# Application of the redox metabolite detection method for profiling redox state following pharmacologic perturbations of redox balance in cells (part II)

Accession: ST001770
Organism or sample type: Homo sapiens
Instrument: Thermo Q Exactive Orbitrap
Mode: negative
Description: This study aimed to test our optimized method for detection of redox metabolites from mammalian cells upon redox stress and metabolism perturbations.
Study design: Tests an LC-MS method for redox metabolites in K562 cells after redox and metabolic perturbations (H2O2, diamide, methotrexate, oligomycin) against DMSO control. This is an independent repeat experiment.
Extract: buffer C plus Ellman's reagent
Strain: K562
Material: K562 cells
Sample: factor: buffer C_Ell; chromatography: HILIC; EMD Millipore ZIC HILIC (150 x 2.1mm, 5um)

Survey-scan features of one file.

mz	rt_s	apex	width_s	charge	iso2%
134.007	250	2.8e6	8	-	-
234.970	250	2.7e6	5	-	-
259.971	250	2.4e6	5	-	-
306.967	250	1.6e6	14	-	-
232.986	252	4.9e6	38	-	-
261.990	252	1.8e6	19	-	-
277.995	252	1.7e6	8	-	-
257.955	252	1.5e6	11	-	-
110.991	254	4.2e7	28	-	-
124.994	254	1.0e7	61	-	-
198.002	254	3.7e6	25	-	-
197.977	254	2.7e6	8	-	-
212.984	254	2.6e6	38	-	-
226.008	254	2.4e6	14	-	-
184.023	254	2.3e6	13	-	-
122.991	256	5.5e7	11	-	-
201.992	256	5.1e6	49	-	-
228.996	256	2.8e6	20	-	-
244.973	258	8.9e6	45	-	-
394.931	258	4.4e6	24	-	-
94.996	258	2.9e6	55	-	-
185.969	258	2.4e6	8	-	-
140.990	258	1.9e6	28	-	-
202.014	258	1.6e6	15	-	-
258.012	258	1.5e6	8	-	-
242.982	260	1.9e7	48	-	-
123.994	260	5.0e6	47	-	-
257.871	260	3.4e6	27	-	-
812.924	260	3.3e6	34	-	-
153.989	260	3.1e6	23	-	-
258.090	260	3.1e6	6	-	-
306.967	260	2.5e6	19	-	-
257.934	260	2.1e6	19	-	-
395.171	260	2.0e6	21	-	-
257.948	260	1.4e6	18	-	-
107.991	262	1.5e7	68	-	-
172.023	262	1.2e7	47	-	-
215.995	262	6.7e6	49	-	-
177.979	262	4.5e6	42	-	-
308.991	262	4.1e6	35	-	-
106.996	262	3.0e6	45	-	-
241.974	262	2.9e6	7	-	-
258.008	262	2.8e6	13	-	-
87.995	262	2.1e6	19	-	-
395.054	262	1.4e6	8	-	-
213.992	264	1.9e7	49	-	-
203.995	264	9.0e6	51	-	-
201.021	264	4.4e6	40	-	-
174.984	264	4.2e6	53	-	-
301.011	264	2.0e6	6	-	-
350.965	264	1.9e6	13	-	-
260.988	266	2.9e7	46	-	-
261.980	266	2.7e7	49	-	-
257.970	266	2.0e7	48	-	-
216.979	266	7.7e6	47	-	-
305.971	266	5.9e6	28	-	-
155.993	266	5.7e6	49	-	-
257.960	266	5.2e6	23	-	-
232.993	266	4.7e6	44	-	-
202.987	266	3.1e6	36	-	-
123.986	266	2.9e6	30	-	-
200.013	266	2.9e6	32	-	-
170.992	266	2.0e6	11	-	-
227.000	266	1.6e6	9	-	-
307.112	266	1.3e6	4	-	-
257.982	269	3.7e9	48	-	-
229.987	269	3.7e8	48	-	-
259.977	269	3.3e8	48	-	-
259.984	269	3.0e8	48	-	-
197.987	269	1.2e8	51	-	-
275.980	269	8.4e7	48	-	-
350.976	269	7.3e7	48	-	-
273.976	269	7.0e7	48	-	-
122.991	269	6.3e7	13	-	-
196.979	269	4.0e7	51	-	-
245.982	269	5.8e6	36	-	-
138.992	269	3.6e6	23	-	-
256.974	269	3.4e6	28	-	-
261.990	269	3.4e6	19	-	-
87.996	269	3.2e6	19	-	-
243.985	269	2.8e6	21	-	-
228.008	269	2.0e6	11	-	-
261.533	270	2.0e6	47	-	-
169.992	271	1.2e8	49	-	-
175.010	271	5.5e6	34	-	-
226.009	271	3.2e6	5	-	-
262.989	271	2.3e6	32	-	-
154.995	271	1.7e6	21	-	-
233.977	271	1.6e6	8	-	-
790.942	273	3.6e8	40	1	-
110.991	273	5.0e7	17	-	-
257.996	273	2.9e7	48	-	-
87.885	273	1.2e7	38	-	-
257.963	273	1.0e7	37	-	-
87.883	273	9.5e6	38	-	-
304.978	273	8.6e6	44	-	-
261.973	273	7.5e6	36	-	-
276.982	273	6.3e6	37	-	-
171.015	273	6.1e6	49	-	-
225.997	273	4.9e6	18	-	-
87.996	273	3.3e6	11	-	-
164.989	273	2.8e6	42	-	-
277.995	273	2.0e6	22	-	-
261.525	274	1.5e6	47	-	-
258.985	275	5.1e8	48	-	-
138.986	275	4.8e8	49	1	5
232.974	275	2.4e7	47	-	-
153.993	275	1.8e7	51	-	-
138.020	275	1.6e7	45	-	-
217.987	275	6.7e6	42	-	-
228.979	275	5.3e6	8	-	-
139.985	275	4.7e6	47	-	-
201.002	275	4.6e6	42	-	-
229.959	275	4.6e6	17	-	-
398.956	275	4.5e6	46	-	-
168.984	275	4.3e6	47	-	-
229.016	275	3.4e6	6	-	-
173.007	275	2.7e6	15	-	-
123.999	275	2.5e6	11	-	-
230.990	277	5.0e7	48	-	-
260.981	277	5.0e7	46	-	-
257.968	277	2.5e7	48	-	-
199.010	277	2.0e7	47	1	-
394.944	277	1.3e7	36	-	-
135.986	277	7.6e6	53	-	-
162.002	277	5.9e6	42	-	-
134.007	277	4.3e6	25	-	-
153.989	277	3.7e6	15	-	-
88.107	277	2.3e6	21	-	-
78.906	277	2.3e6	25	-	-
259.971	277	2.3e6	17	-	-
88.106	277	1.8e6	25	-	-
189.992	277	1.7e6	15	-	-
395.941	278	1.3e6	32	-	-
110.991	279	5.0e7	11	-	-
231.990	279	3.2e7	49	-	-
200.018	279	2.8e7	51	-	-
227.005	279	2.4e7	48	-	-
205.987	279	1.7e7	45	-	-
258.000	279	1.1e7	42	-	-
351.979	279	1.1e7	45	-	-
204.979	279	1.0e7	47	-	-
395.000	279	7.5e6	26	-	-
277.976	279	7.2e6	47	-	-
171.988	279	6.6e6	47	-	-
112.987	279	3.8e6	36	-	-
174.002	279	3.5e6	45	-	-
205.974	279	3.3e6	49	-	-
262.983	279	3.1e6	11	-	-
198.002	279	3.1e6	11	-	-
394.966	281	3.0e9	50	1	8
306.986	281	3.1e8	47	1	9
152.989	281	2.6e8	55	-	-
153.997	281	1.2e8	51	1	-
792.940	281	7.4e7	40	1	11
122.991	281	6.3e7	13	-	-
260.992	281	2.9e7	36	1	-
154.985	281	1.3e7	51	-	-
198.990	281	9.6e6	49	-	-
170.995	281	8.5e6	51	-	-
352.971	281	8.5e6	33	-	-
199.983	281	7.0e6	47	-	-
151.981	281	5.6e6	49	-	-
98.743	281	5.0e6	53	-	-
212.018	281	4.4e6	8	-	-
197.481	281	3.9e6	30	-	-
258.094	281	3.7e6	8	-	-
234.970	281	3.6e6	26	-	-
87.996	281	3.5e6	11	-	-
321.985	281	3.3e6	27	-	-
395.178	281	2.9e6	7	-	-
257.944	281	2.4e6	12	-	-
87.009	281	2.1e6	19	-	-
189.979	281	2.0e6	11	-	-
305.979	281	2.0e6	9	-	-
176.984	281	1.9e6	13	-	-
168.046	281	1.9e6	11	-	-
274.980	282	1.0e7	48	-	-
276.988	282	1.0e7	28	-	-
303.975	283	5.5e7	48	-	-
231.983	283	3.3e7	47	-	-
257.993	283	2.3e7	41	-	-
218.104	283	1.1e7	15	-	-
230.981	283	9.3e6	40	-	-
233.982	283	9.2e6	46	-	-
275.973	283	7.0e6	46	-	-
214.987	283	4.0e6	49	-	-
258.029	283	3.5e6	7	-	-
229.998	283	2.7e6	11	-	-
184.023	283	2.6e6	8	-	-
233.977	283	2.0e6	8	-	-
124.987	283	1.9e6	13	-	-
286.972	283	1.8e6	11	-	-
352.982	283	1.7e6	11	-	-
243.081	286	1.8e6	6	-	-
307.112	288	1.5e7	11	1	3
228.127	288	1.2e7	8	-	-
394.931	288	4.2e6	11	-	-
506.948	288	2.0e6	4	-	-
229.135	288	2.0e6	9	-	-
